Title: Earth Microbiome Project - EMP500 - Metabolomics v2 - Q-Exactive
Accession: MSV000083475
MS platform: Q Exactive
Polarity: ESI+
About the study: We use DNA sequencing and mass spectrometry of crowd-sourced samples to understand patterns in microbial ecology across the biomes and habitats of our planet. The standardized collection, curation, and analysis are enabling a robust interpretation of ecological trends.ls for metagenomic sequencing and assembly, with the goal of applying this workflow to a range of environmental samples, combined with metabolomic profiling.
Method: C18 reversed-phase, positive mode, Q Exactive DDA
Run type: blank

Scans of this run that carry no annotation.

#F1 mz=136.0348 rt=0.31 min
75.9356   9 / 76.9331   12 / 84.9596   4 / 91.0541   4 / 93.9456   3 / 94.9435   5 / 97.0076   11 / 99.0031   16 / 101.9913   4 / 104.0086   4 / 111.0231   7 / 113.0188   33 / 117.9591   10 / 122.0191   100 / 122.8918   3 / 126.9561   4 / 136.0347   29

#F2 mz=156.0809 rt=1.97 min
65.9307   2 / 72.9373   7 / 74.0968   4 / 82.8740   1 / 89.0075   1 / 90.9477   3 / 90.9597   1 / 92.9475   1 / 102.1332   2 / 113.9632   6 / 114.9664   3 / 115.0656   2 / 115.9638   10 / 130.0627   3 / 132.9742   2 / 156.0807   100

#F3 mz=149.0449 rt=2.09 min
65.0390   5 / 67.9352   6 / 91.0575   8 / 105.0335   100 / 105.0701   4 / 106.0373   5 / 121.0282   22 / 122.0191   5 / 130.0286   12 / 149.0448   24

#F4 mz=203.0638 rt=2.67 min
57.9792   6 / 111.9681   34 / 129.9786   14 / 160.0754   8 / 161.1846   7 / 176.8892   7 / 203.0636   100

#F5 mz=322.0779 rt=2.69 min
73.0471   2 / 91.0572   3 / 265.0190   1 / 266.9993   4 / 281.0508   10 / 282.0520   1 / 283.0304   17 / 284.0306   2 / 299.0617   100 / 300.0623   14

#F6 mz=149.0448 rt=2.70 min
62.9901   4 / 67.8807   3 / 73.0470   16 / 75.0264   11 / 91.0575   38 / 91.8977   4 / 93.0365   16 / 105.0335   15 / 111.0450   4 / 121.0287   5 / 149.0448   100

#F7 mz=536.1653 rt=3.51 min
73.0471   11 / 91.0574   23 / 149.0448   20 / 150.0468   1 / 167.0553   38 / 168.0561   2 / 221.0847   4 / 223.0636   6 / 225.0433   6 / 239.0950   10 / 281.0510   12 / 282.0525   1 / 283.0306   5 / 299.0616   100 / 300.0623   13 / 344.9765   13 / 345.9768   2 / 359.0284   8 / 415.0359   9 / 416.0372   2 / 503.1088   2

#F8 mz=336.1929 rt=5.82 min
64.9777   68 / 90.9771   3 / 106.9947   2 / 107.0601   7 / 148.0866   3 / 189.1133   4 / 200.9517   9 / 213.1131   5 / 217.9271   2 / 230.1393   5 / 336.1927   100

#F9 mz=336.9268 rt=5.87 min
64.9777   100 / 90.9768   2 / 107.0605   1 / 172.0881   1 / 200.9520   12 / 226.7903   1

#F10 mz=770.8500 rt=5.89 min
90.9766   49 / 92.8594   3 / 136.8394   4 / 158.9639   58 / 226.9515   100 / 362.9257   13 / 440.0321   4

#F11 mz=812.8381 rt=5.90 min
64.9777   54 / 90.9765   15 / 158.9636   12 / 200.9520   100 / 213.9842   7 / 226.9519   19 / 336.9265   28 / 404.9119   14 / 405.6835   6 / 780.3013   7

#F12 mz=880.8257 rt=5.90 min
64.9778   39 / 64.9808   8 / 66.9875   6 / 84.0516   5 / 90.9766   9 / 200.9522   100 / 226.9511   10 / 336.9270   23 / 404.9155   8 / 480.0532   7 / 560.2147   6

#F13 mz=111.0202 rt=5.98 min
71.0078   4 / 77.9988   9 / 87.0041   100 / 88.0042   24 / 89.0019   6 / 96.0089   11 / 97.0094   12 / 107.9541   5

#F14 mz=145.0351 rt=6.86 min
62.9295   3 / 69.9018   1 / 78.9973   3 / 84.9597   7 / 97.0076   11 / 99.0034   2 / 103.9555   2 / 104.0084   3 / 120.9161   1 / 121.9661   16 / 122.0191   100

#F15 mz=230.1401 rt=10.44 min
52.0569   5 / 58.0657   9 / 62.9335   6 / 124.0868   11 / 197.8587   8 / 198.1904   7 / 230.1400   100

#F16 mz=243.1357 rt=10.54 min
55.9194   2 / 90.9768   4 / 107.9667   11 / 206.9207   3 / 243.1353   100

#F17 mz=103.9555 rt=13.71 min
60.0812   7 / 62.9295   100 / 68.0428   4 / 79.0869   4 / 91.0364   5

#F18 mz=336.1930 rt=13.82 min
62.9894   2 / 64.9777   98 / 80.9477   2 / 107.0603   9 / 124.0863   3 / 148.0865   2 / 172.0861   3 / 200.9524   12 / 201.0932   2 / 213.1127   4 / 230.1405   5 / 336.1927   100

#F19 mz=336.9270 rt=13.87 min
64.9777   100 / 88.9527   1 / 90.9767   2 / 107.0601   1 / 148.0863   1 / 158.9643   1 / 200.9519   11 / 295.1660   2

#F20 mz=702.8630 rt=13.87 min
90.9765   69 / 158.9640   64 / 226.9513   100 / 362.9253   10 / 463.5599   4

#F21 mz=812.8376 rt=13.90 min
64.9777   49 / 71.0812   6 / 90.9769   15 / 136.8465   7 / 144.8257   6 / 146.1677   5 / 158.9643   8 / 186.1839   6 / 200.9519   100 / 336.9275   25 / 404.9110   10 / 409.7773   8 / 623.7881   8 / 634.7527   6

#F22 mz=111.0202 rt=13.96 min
51.0096   4 / 64.9833   4 / 72.9369   6 / 77.9988   14 / 87.0040   100 / 88.0042   20 / 96.0092   10

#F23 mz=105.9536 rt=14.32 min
56.9652   11 / 60.9869   7 / 61.0647   4 / 64.9276   100 / 64.9551   8 / 65.9407   36 / 78.9972   14 / 80.1149   3 / 95.0493   6 / 97.0076   94 / 99.0032   10
